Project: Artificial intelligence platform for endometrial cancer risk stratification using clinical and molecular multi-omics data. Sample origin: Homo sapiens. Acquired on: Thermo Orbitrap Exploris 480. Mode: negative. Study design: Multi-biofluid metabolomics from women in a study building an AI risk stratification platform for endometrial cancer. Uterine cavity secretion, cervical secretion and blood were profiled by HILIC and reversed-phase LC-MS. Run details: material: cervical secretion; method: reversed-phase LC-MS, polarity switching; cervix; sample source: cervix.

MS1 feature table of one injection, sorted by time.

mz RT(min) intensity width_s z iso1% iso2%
591.390 9.96 1.1e6 4 1 42 -
500.320 9.96 7.3e5 8 1 43 -
220.935 9.96 3.3e5 9 - - -
84.022 9.96 2.2e5 31 - - -
509.361 9.97 1.6e6 5 1 38 -
397.332 9.97 1.2e6 4 1 25 -
323.295 9.97 7.7e5 4 - - -
561.379 9.97 5.1e5 4 - - -
230.931 9.97 2.5e5 10 - - -
411.384 9.98 5.5e5 5 - - -
143.108 9.98 3.3e5 5 - - -
351.290 9.98 2.9e5 7 - - -
881.602 9.98 2.5e5 7 - - -
393.268 9.98 2.4e5 3 - - -
235.931 9.98 2.3e5 23 - - -
605.405 9.99 1.7e6 3 1 41 -
325.275 9.99 8.6e5 5 1 30 -
223.028 9.99 8.0e5 4 - - -
339.326 9.99 6.1e5 9 - - -
340.330 9.99 2.9e5 4 - - -
349.311 9.99 2.5e5 4 - - -
546.392 10.00 2.1e6 4 1 36 7
117.919 10.00 1.6e6 10 - - -
405.268 10.00 4.6e5 6 - - -
1069.859 10.00 4.2e5 9 1 41 -
158.967 10.00 4.1e5 8 - - -
239.059 10.00 3.3e5 3 - - -
199.170 10.01 8.6e5 57 - - -
830.591 10.01 5.9e5 11 - - -
421.272 10.01 4.6e5 5 - - -
115.915 10.01 3.3e5 5 - - -
461.364 10.01 3.0e5 6 - - -
381.373 10.03 1.6e6 5 1 29 -
94.177 10.03 8.0e5 13 - - -
94.288 10.03 3.6e5 13 - - -
776.555 10.03 3.3e5 11 - - -
623.573 10.03 2.9e5 4 - - -
599.528 10.03 2.9e5 6 - - -
481.426 10.03 2.7e5 7 1 37 -
429.277 10.03 2.4e5 5 - - -
626.547 10.04 2.3e6 7 1 40 8
280.236 10.04 5.0e5 21 - - -
83.931 10.04 3.7e5 58 - - -
641.378 10.04 2.7e5 9 - - -
217.936 10.04 2.3e5 28 - - -
418.299 10.05 6.0e5 4 1 25 -
520.377 10.05 3.7e5 5 - - -
444.315 10.05 2.7e5 6 - - -
470.331 10.05 2.5e5 2 - - -
277.144 10.05 2.4e5 29 - - -
912.567 10.05 2.3e5 5 - - -
463.289 10.06 7.7e5 5 1 35 -
435.288 10.06 4.7e5 4 - - -
139.010 10.06 2.4e5 6 - - -
902.520 10.06 2.2e5 7 - - -
1068.856 10.07 5.7e5 11 - - -
483.362 10.07 4.5e5 3 - - -
445.369 10.07 4.1e5 3 - - -
79.957 10.07 3.9e5 4 - - -
640.876 10.07 3.5e5 13 - - -
93.846 10.07 2.8e5 11 - - -
820.560 10.08 2.5e6 13 - - -
750.543 10.08 1.6e6 5 1 57 15
158.984 10.08 4.2e5 50 - - -
775.549 10.08 4.1e5 12 - - -
944.567 10.09 8.6e5 15 1 65 -
911.565 10.09 3.8e5 7 - - -
411.348 10.09 3.5e5 9 1 44 -
893.539 10.10 3.2e5 7 - - -
491.319 10.11 6.8e5 5 1 30 -
158.967 10.11 4.0e5 8 - - -
124.991 10.11 2.4e5 54 - - -
112.986 10.13 2.1e6 9 - - -
405.278 10.13 5.3e5 4 - - -
654.578 10.13 3.9e5 9 - - -
113.926 10.14 2.4e6 8 - - -
94.981 10.14 1.5e6 18 - - -
933.533 10.14 4.5e5 7 1 56 -
158.968 10.14 3.4e5 5 - - -
856.592 10.14 2.9e5 15 - - -
865.501 10.15 2.5e6 4 1 56 15
921.590 10.15 3.8e5 3 - - -
858.598 10.15 3.2e5 7 - - -
895.575 10.15 3.2e5 5 - - -
335.296 10.15 2.7e5 3 - - -
363.327 10.16 1.6e6 3 1 27 -
505.335 10.16 4.7e5 9 - - -
139.010 10.16 2.9e5 5 - - -
132.868 10.16 2.3e5 5 - - -
98.395 10.17 7.6e5 7 - - -
381.337 10.17 5.2e5 5 - - -
382.377 10.17 4.4e5 5 - - -
98.507 10.17 4.1e5 7 - - -
834.527 10.17 3.6e5 8 - - -
1096.887 10.17 3.1e5 4 - - -
382.340 10.17 2.3e5 3 - - -
750.505 10.17 2.2e5 13 - - -
451.324 10.17 2.2e5 3 - - -
529.462 10.18 3.6e5 6 - - -
495.314 10.19 6.5e5 5 - - -
